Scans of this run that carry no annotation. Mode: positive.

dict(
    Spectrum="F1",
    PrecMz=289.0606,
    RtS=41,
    peaks={88.0396: 8, 99.0029: 5, 126.0124: 100, 127.0136: 7, 128.0122: 6, 143.1172: 5, 144.0251: 13, 145.0257: 8, 170.0430: 7, 198.0356: 11, 237.1674: 16, 271.0494: 8, 273.1916: 6, 287.0420: 11}
)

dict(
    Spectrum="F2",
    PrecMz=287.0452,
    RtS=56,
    peaks={85.0320: 6, 86.0261: 8, 98.9734: 6, 99.0025: 8, 114.9694: 8, 125.0024: 6, 126.0123: 100, 128.0157: 6, 140.0671: 5, 144.0222: 13, 158.9747: 5, 173.0110: 5, 174.0126: 5, 201.1310: 6}
)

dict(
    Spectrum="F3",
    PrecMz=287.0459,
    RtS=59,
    peaks={116.0291: 12, 118.9170: 10, 125.0627: 12, 126.0131: 100, 126.9976: 10, 138.0971: 10, 144.0208: 23, 152.0571: 11, 153.0681: 18, 165.1062: 10, 168.0584: 13, 169.0129: 16, 195.0369: 13, 287.0425: 18}
)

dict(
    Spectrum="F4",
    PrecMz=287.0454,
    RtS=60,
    peaks={99.0004: 10, 107.0851: 6, 115.9519: 7, 126.0140: 100, 144.0154: 8, 154.0431: 7, 158.9943: 7, 164.9885: 7, 167.0378: 12, 183.0450: 8, 186.1299: 9, 210.1151: 10, 272.1676: 8, 287.0484: 13}
)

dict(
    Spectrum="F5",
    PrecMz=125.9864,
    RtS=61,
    peaks={79.0545: 6, 84.9594: 100, 98.0588: 9, 107.0234: 11, 107.0903: 9, 109.0307: 11, 112.0282: 11}
)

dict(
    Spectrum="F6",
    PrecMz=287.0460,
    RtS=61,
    peaks={113.0000: 18, 126.0135: 100, 128.0113: 16, 136.0274: 17, 141.0105: 12, 143.0851: 14, 144.0230: 34, 160.9726: 13, 160.9944: 26, 167.1112: 15, 179.0035: 13, 208.9386: 12, 247.0307: 16, 248.0148: 14}
)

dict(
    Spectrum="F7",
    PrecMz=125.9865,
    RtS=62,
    peaks={82.0679: 9, 83.0132: 6, 84.0433: 14, 84.9602: 100, 85.0880: 5, 98.1059: 11, 98.9959: 8, 102.9724: 8, 106.9417: 14, 108.9908: 6, 109.0248: 5, 116.9373: 9, 116.9692: 7}
)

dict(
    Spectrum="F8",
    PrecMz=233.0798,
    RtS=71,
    peaks={84.9596: 46, 99.0110: 9, 100.9669: 12, 102.9757: 9, 105.0322: 14, 125.9850: 24, 136.9515: 9, 144.9596: 23, 145.0167: 11, 146.9968: 9, 157.9920: 8, 162.0083: 16, 181.0379: 21, 233.0813: 100}
)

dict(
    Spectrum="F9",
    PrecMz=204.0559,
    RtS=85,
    peaks={84.9600: 100, 98.9754: 8, 99.9657: 10, 100.0772: 10, 102.9743: 27, 131.9737: 11, 135.0221: 11, 143.0336: 9, 144.0771: 9, 145.0302: 11, 156.9381: 9, 160.0431: 12, 163.9441: 12, 179.0218: 9}
)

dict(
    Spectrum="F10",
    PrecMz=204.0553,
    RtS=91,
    peaks={84.9598: 100, 99.9783: 7, 122.9515: 9, 125.0975: 8, 125.9863: 10, 132.9659: 9, 137.0218: 10, 143.0028: 8, 143.9546: 8, 160.9771: 10, 163.0257: 13, 169.0881: 8, 184.9379: 10, 204.0545: 7}
)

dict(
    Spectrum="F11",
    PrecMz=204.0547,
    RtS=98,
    peaks={84.0415: 10, 84.9601: 100, 99.0473: 8, 100.9342: 9, 102.9518: 8, 118.9440: 9, 125.9054: 10, 128.0416: 7, 134.9533: 7, 145.0654: 8, 147.0408: 8, 157.0182: 14, 161.9901: 9, 163.0227: 9}
)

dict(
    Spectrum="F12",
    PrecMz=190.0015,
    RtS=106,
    peaks={80.9952: 10, 84.9595: 100, 86.9641: 9, 86.9879: 8, 88.9572: 10, 95.9966: 8, 111.0421: 8, 113.0601: 8, 128.9412: 10, 141.0474: 9, 163.0261: 20, 165.0099: 12, 181.0402: 18, 183.0178: 7}
)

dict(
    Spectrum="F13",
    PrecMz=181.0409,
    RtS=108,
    peaks={97.9697: 58, 105.0362: 13, 111.9703: 14, 113.9643: 63, 120.0835: 17, 120.9454: 15, 123.0440: 30, 125.0272: 15, 131.9767: 24, 136.9570: 18, 141.9597: 40, 142.1626: 17, 151.0802: 14, 159.9692: 100}
)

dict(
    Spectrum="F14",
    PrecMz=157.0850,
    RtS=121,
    peaks={85.0643: 13, 93.0219: 24, 96.0804: 11, 97.0694: 11, 100.1131: 17, 109.0243: 42, 110.9738: 14, 112.0754: 13, 117.9783: 16, 157.0841: 100}
)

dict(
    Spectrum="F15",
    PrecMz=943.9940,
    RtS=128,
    peaks={190.9631: 6, 228.0202: 6, 249.9165: 4, 309.0447: 2, 407.8706: 3, 483.0952: 4, 512.5602: 5, 627.5906: 3, 648.5862: 4, 724.4308: 4, 754.8842: 5, 842.8383: 3, 928.5189: 2, 943.9948: 100}
)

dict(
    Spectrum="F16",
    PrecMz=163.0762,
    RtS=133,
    peaks={84.9596: 100, 95.0177: 6, 99.0811: 7, 100.9890: 7, 102.9728: 6, 105.0332: 69, 106.0366: 12, 121.9825: 8, 144.9916: 6, 145.0190: 21, 145.9325: 6, 146.9991: 7, 152.9911: 8, 163.0776: 53}
)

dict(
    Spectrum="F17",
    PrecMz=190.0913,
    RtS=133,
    peaks={77.0157: 9, 84.9600: 100, 85.0327: 8, 105.0336: 9, 118.9758: 9, 128.0690: 9, 130.0883: 10, 130.9655: 10, 143.9953: 9, 144.0852: 12, 155.1066: 14, 161.9559: 9, 169.1189: 10, 190.0936: 21}
)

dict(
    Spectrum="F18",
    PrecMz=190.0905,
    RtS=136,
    peaks={84.9588: 100, 88.9499: 8, 100.9713: 10, 105.0340: 19, 118.0639: 8, 125.9863: 15, 129.9538: 8, 130.0919: 8, 134.9404: 7, 143.9965: 18, 144.9598: 8, 148.0426: 8, 162.9705: 8, 190.0933: 16}
)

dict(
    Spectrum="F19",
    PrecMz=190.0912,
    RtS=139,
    peaks={84.0842: 17, 84.9600: 100, 85.9407: 11, 98.0986: 14, 120.9773: 17, 130.0898: 23, 136.0808: 11, 143.9894: 12, 144.0870: 28, 161.0119: 13, 162.8945: 12, 162.9709: 16, 179.0303: 14, 190.0926: 39}
)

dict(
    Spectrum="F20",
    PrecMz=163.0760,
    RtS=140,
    peaks={77.0367: 6, 84.9593: 52, 95.0167: 7, 95.0492: 6, 102.9701: 23, 105.0338: 100, 120.9821: 11, 122.0207: 6, 127.0875: 10, 138.0629: 7, 145.0177: 10, 159.9666: 6, 160.0719: 7, 163.0743: 58}
)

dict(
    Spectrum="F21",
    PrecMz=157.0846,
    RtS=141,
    peaks={86.0953: 9, 98.0600: 14, 99.0426: 10, 116.9774: 12, 120.0237: 15, 120.9822: 10, 121.0254: 14, 125.0057: 16, 128.9507: 16, 129.0915: 11, 130.0554: 20, 133.9827: 18, 147.0509: 21, 157.0816: 100}
)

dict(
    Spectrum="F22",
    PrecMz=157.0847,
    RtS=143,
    peaks={85.0298: 15, 93.0179: 27, 95.0508: 28, 95.9719: 18, 98.9867: 14, 112.0328: 25, 113.9664: 13, 140.0284: 18, 153.8888: 19, 157.0830: 100}
)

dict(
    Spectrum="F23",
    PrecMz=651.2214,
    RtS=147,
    peaks={126.0547: 5, 138.0555: 13, 153.0061: 4, 156.0635: 5, 204.0913: 10, 279.1055: 4, 321.9371: 4, 337.1070: 100, 338.1081: 24, 381.0748: 5, 425.0742: 4, 563.4210: 4}
)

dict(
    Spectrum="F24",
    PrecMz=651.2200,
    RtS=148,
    peaks={99.0653: 6, 126.0567: 27, 130.0861: 8, 138.0579: 40, 168.0686: 6, 186.0779: 9, 187.0828: 8, 204.0907: 14, 236.0726: 6, 260.0512: 7, 337.1076: 100, 365.8365: 6, 381.9974: 6, 428.1273: 6}
)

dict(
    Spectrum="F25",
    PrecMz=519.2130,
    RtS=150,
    peaks={115.0592: 5, 118.0640: 15, 132.0796: 8, 144.0760: 6, 146.0623: 26, 159.0894: 4, 170.0593: 5, 188.0717: 100, 189.0750: 17, 205.0989: 63, 206.1058: 9}
)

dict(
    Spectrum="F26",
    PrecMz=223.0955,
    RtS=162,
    peaks={107.0845: 18, 110.0311: 9, 114.0575: 17, 117.0675: 9, 134.0969: 16, 141.0162: 10, 145.1002: 10, 148.1116: 15, 176.1023: 9, 177.0514: 11, 178.0361: 9, 193.1045: 11, 206.1215: 18, 223.0956: 100}
)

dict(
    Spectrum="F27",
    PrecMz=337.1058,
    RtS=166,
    peaks={83.0480: 7, 101.0551: 4, 114.0690: 6, 116.0718: 4, 119.0840: 5, 121.0794: 5, 154.0015: 9, 163.1255: 5, 171.0921: 5, 206.1605: 6, 248.1368: 5, 335.1583: 7, 335.1916: 12, 337.1068: 100}
)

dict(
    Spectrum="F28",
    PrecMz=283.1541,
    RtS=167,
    peaks={84.0788: 10, 99.0448: 11, 126.0565: 19, 133.0656: 7, 144.0669: 22, 172.0622: 91, 179.1564: 16, 180.1003: 10, 197.1693: 20, 240.1587: 8, 265.1397: 16, 281.1369: 13, 281.1847: 13, 283.1547: 100}
)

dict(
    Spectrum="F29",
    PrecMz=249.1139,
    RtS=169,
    peaks={83.0865: 67, 94.0649: 92, 111.0818: 68, 118.0820: 77, 130.0670: 56, 141.0705: 80, 145.1006: 70, 146.0641: 56, 148.1127: 57, 159.0924: 57, 167.1027: 79, 175.0988: 100, 202.1067: 56, 213.1048: 60}
)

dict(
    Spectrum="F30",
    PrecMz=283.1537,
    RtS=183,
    peaks={81.0427: 8, 93.0654: 8, 107.0486: 15, 121.0623: 9, 127.0771: 8, 165.0903: 12, 193.0678: 9, 193.1219: 9, 212.1293: 12, 265.1895: 12, 281.1371: 8, 281.1747: 8, 281.2309: 12, 283.1521: 100}
)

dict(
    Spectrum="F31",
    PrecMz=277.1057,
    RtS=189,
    peaks={83.0834: 14, 97.1009: 5, 105.0348: 8, 105.0700: 8, 119.0854: 6, 122.1001: 5, 123.0818: 5, 132.0836: 5, 146.0627: 7, 199.1209: 5, 203.1301: 6, 204.0631: 6, 260.2038: 6, 277.1071: 100}
)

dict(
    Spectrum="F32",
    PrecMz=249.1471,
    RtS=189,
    peaks={86.0970: 7, 101.0610: 7, 107.0491: 8, 123.0805: 10, 134.0343: 8, 137.1061: 7, 138.9969: 6, 156.0424: 9, 171.0780: 10, 188.1993: 6, 208.1353: 7, 225.1435: 7, 229.8959: 7, 249.1483: 100}
)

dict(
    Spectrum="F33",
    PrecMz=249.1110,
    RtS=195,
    peaks={81.0707: 6, 94.0694: 4, 105.0336: 5, 107.0875: 5, 109.0653: 8, 147.1225: 4, 151.0391: 4, 154.1240: 6, 161.0856: 4, 173.0636: 4, 173.0924: 4, 190.0882: 4, 245.0713: 4, 249.1127: 100}
)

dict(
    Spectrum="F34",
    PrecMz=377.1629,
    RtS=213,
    peaks={105.0346: 9, 149.0595: 7, 160.9923: 22, 179.0025: 21, 197.0135: 17, 197.0812: 7, 206.0904: 8, 215.0247: 18, 258.1023: 100, 260.0989: 5, 295.0859: 9, 375.2256: 6}
)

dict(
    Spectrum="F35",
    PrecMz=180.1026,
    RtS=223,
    peaks={91.0530: 10, 93.0713: 12, 95.0501: 12, 105.0018: 11, 107.0728: 10, 120.0442: 23, 123.0441: 12, 137.0466: 11, 138.0497: 11, 152.0740: 23, 155.9747: 12, 165.0536: 12, 165.0765: 11, 180.1056: 100}
)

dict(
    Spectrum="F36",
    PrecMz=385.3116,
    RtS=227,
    peaks={81.0707: 24, 83.0850: 21, 85.0287: 29, 107.0836: 17, 121.1007: 21, 135.1203: 27, 145.1018: 20, 163.1540: 19, 185.1297: 18, 213.1635: 34, 367.3026: 26, 368.3056: 18, 383.3303: 25, 385.3085: 100}
)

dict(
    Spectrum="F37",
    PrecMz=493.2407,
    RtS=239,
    peaks={83.0888: 3, 135.1115: 3, 145.1030: 5, 198.9567: 3, 225.1052: 3, 249.1084: 5, 357.2767: 3, 377.2074: 3, 397.2746: 5, 438.2068: 4, 473.2887: 4, 490.2995: 5, 491.3094: 8, 493.2414: 100}
)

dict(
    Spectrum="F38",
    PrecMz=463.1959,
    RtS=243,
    peaks={91.0531: 6, 116.0692: 4, 145.0649: 5, 181.0555: 4, 212.1160: 5, 244.0999: 5, 269.1439: 6, 274.0777: 6, 280.2695: 10, 303.1641: 4, 461.1776: 5, 461.2596: 19, 461.3490: 6, 463.1934: 100}
)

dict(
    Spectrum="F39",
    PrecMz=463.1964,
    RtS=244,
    peaks={112.9223: 6, 135.0827: 6, 135.1172: 8, 166.0826: 7, 203.1043: 6, 262.1173: 7, 269.0958: 6, 335.2141: 6, 346.1982: 9, 349.1704: 6, 444.3211: 10, 461.1697: 6, 461.2610: 19, 463.1960: 100}
)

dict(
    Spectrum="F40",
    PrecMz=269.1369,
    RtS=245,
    peaks={82.9902: 7, 84.0343: 8, 109.1011: 9, 151.0410: 6, 157.1049: 11, 204.0894: 8, 212.2118: 7, 217.0942: 6, 235.2160: 9, 245.0766: 7, 250.1825: 11, 259.1366: 7, 267.1881: 7, 269.1370: 100}
)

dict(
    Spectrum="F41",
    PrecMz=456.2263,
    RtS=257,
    peaks={79.0541: 7, 85.0277: 8, 97.0098: 7, 102.9667: 7, 104.9845: 6, 105.0697: 4, 107.0742: 4, 117.0683: 8, 163.0769: 5, 179.0072: 5, 187.1485: 6, 397.1544: 10, 454.2800: 5, 456.2267: 100}
)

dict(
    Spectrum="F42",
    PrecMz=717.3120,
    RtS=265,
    peaks={211.1236: 6, 212.1319: 7, 239.1165: 6, 240.1250: 4, 271.1400: 7, 299.1400: 100, 300.1459: 18, 431.1832: 15}
)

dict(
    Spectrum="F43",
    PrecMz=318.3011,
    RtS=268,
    peaks={101.0575: 17, 106.0387: 20, 119.0867: 17, 143.0114: 16, 149.0596: 54, 150.0647: 30, 151.1139: 18, 153.0210: 30, 175.1520: 21, 189.1116: 22, 252.2601: 17, 263.0858: 26, 283.2885: 18, 318.3039: 100}
)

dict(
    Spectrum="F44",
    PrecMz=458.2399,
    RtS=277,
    peaks={85.0284: 14, 93.0713: 6, 97.0978: 8, 100.0587: 6, 102.9681: 16, 119.0852: 6, 133.0689: 6, 179.0769: 5, 189.1602: 8, 204.0438: 6, 229.1408: 7, 366.3194: 6, 399.1605: 10, 458.2427: 100}
)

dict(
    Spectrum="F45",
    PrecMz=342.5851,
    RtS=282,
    peaks={77.0380: 4, 105.0338: 100, 106.0359: 9, 149.0601: 69, 150.0635: 6, 163.0762: 8, 212.9827: 5, 239.0019: 5, 265.0179: 8, 267.0157: 5, 283.0274: 53, 284.0312: 9, 285.0266: 9}
)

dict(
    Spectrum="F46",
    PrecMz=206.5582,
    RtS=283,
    peaks={77.0358: 10, 78.0437: 4, 95.0475: 6, 95.0853: 5, 105.0058: 5, 105.0338: 100, 106.0372: 19, 117.0036: 8, 135.1240: 4, 160.9915: 15, 178.9992: 5, 179.9772: 5, 195.0469: 7, 197.0181: 13}
)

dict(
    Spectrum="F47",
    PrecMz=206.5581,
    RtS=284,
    peaks={77.0397: 7, 81.0359: 5, 95.0481: 7, 105.0340: 100, 106.0358: 10, 117.0035: 7, 132.9692: 5, 150.9836: 5, 160.9906: 6, 164.9630: 7, 179.0009: 12, 195.0575: 4, 197.0126: 33, 200.9854: 5}
)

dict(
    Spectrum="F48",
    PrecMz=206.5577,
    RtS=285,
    peaks={105.0334: 100, 130.9779: 5, 141.0902: 4, 151.0403: 5, 160.9893: 12, 166.0972: 6, 175.0780: 6, 179.0021: 20, 186.0968: 8, 197.0121: 34, 199.9825: 5, 204.9747: 6}
)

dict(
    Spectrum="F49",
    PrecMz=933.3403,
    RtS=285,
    peaks={149.0600: 26, 160.9897: 32, 179.0044: 25, 197.0138: 11, 267.0551: 14, 371.0826: 15, 373.2312: 11, 389.1000: 15, 451.0358: 15, 469.0511: 44, 470.0480: 10, 619.2249: 100, 620.2286: 50, 637.2370: 15}
)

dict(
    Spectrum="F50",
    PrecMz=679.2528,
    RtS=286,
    peaks={125.0968: 5, 149.0572: 6, 160.9947: 6, 163.1500: 5, 259.1432: 5, 337.1083: 43, 338.1082: 9, 365.1351: 100, 365.1983: 4, 366.1436: 20, 619.2147: 9, 619.2411: 8, 676.3975: 6, 677.3992: 4}
)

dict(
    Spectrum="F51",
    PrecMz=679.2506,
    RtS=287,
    peaks={137.0614: 4, 160.9913: 8, 227.1240: 5, 337.1084: 40, 338.1066: 12, 365.1371: 100, 366.1374: 14, 619.2229: 6}
)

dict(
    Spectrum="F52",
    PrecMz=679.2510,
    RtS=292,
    peaks={160.9909: 7, 181.0911: 5, 227.1303: 5, 243.1088: 4, 263.2422: 6, 337.1061: 59, 338.1059: 10, 339.1087: 6, 365.1389: 100, 365.2351: 6, 365.2667: 7, 366.1420: 16, 367.1411: 5, 677.3641: 5}
)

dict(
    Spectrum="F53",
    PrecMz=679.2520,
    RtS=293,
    peaks={119.0498: 6, 209.1156: 7, 263.2451: 8, 265.1370: 7, 337.1053: 68, 338.1131: 20, 365.0549: 7, 365.1387: 100, 366.1414: 25, 367.2055: 8, 372.0845: 5, 675.5083: 5, 676.6414: 5, 677.3919: 7}
)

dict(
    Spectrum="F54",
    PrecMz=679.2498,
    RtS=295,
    peaks={111.0786: 10, 115.0571: 6, 160.9913: 11, 195.1396: 6, 306.1386: 6, 337.1071: 66, 338.1088: 30, 354.1141: 6, 365.1379: 100, 366.1406: 13, 459.3331: 8, 676.4281: 11, 677.3635: 13, 677.4656: 6}
)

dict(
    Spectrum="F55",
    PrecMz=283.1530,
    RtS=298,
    peaks={97.0987: 10, 99.0806: 14, 147.1174: 10, 167.1069: 11, 168.0761: 10, 175.1115: 14, 177.0074: 11, 183.1056: 14, 225.1040: 11, 243.1184: 10, 243.1327: 12, 261.0638: 11, 273.1537: 11, 283.1537: 100}
)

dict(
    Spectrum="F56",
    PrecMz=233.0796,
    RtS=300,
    peaks={84.9617: 12, 91.0523: 11, 96.0926: 9, 101.0230: 45, 102.0259: 12, 105.0318: 15, 106.0640: 10, 119.0517: 12, 143.0162: 13, 176.0993: 14, 179.0045: 13, 187.0596: 10, 231.0877: 12, 233.0777: 100}
)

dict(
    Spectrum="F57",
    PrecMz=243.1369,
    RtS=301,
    peaks={97.1022: 31, 105.0341: 35, 107.0872: 14, 129.0253: 19, 156.9822: 13, 167.0751: 13, 175.0079: 18, 179.0057: 14, 191.1158: 16, 193.0413: 20, 223.0611: 18, 225.1477: 13, 241.0275: 15, 243.1405: 100}
)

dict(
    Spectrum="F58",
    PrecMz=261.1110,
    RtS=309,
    peaks={115.0552: 67, 128.0491: 94, 162.9322: 83, 163.0677: 31, 175.0262: 89, 197.0119: 75, 219.1682: 100, 226.1432: 69}
)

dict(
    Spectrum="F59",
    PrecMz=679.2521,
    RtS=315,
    peaks={337.1068: 100, 338.1113: 22, 365.1381: 64, 366.1397: 12}
)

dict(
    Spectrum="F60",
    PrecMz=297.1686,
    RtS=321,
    peaks={81.0694: 7, 99.0805: 12, 105.0349: 20, 121.1003: 5, 123.1157: 5, 149.0620: 9, 163.0276: 5, 179.1467: 7, 182.9884: 5, 197.0096: 7, 227.0572: 5, 242.0730: 5, 285.0694: 8, 297.1696: 100}
)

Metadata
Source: Homo sapiens
Acquired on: maXis
Study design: Fecal metabolomics of infants sampled at two time points, with some infants classed by rotavirus vaccine response. The design allows comparison of time points and of responders versus non-responders.
This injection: clinical group: rotavirus vaccine non-responder; recent antibiotic use: <1 week; material: stool; extract: ethanol extraction
Dataset: CMI - UVA Fecal Metabolomics 10.11.2018
Accession: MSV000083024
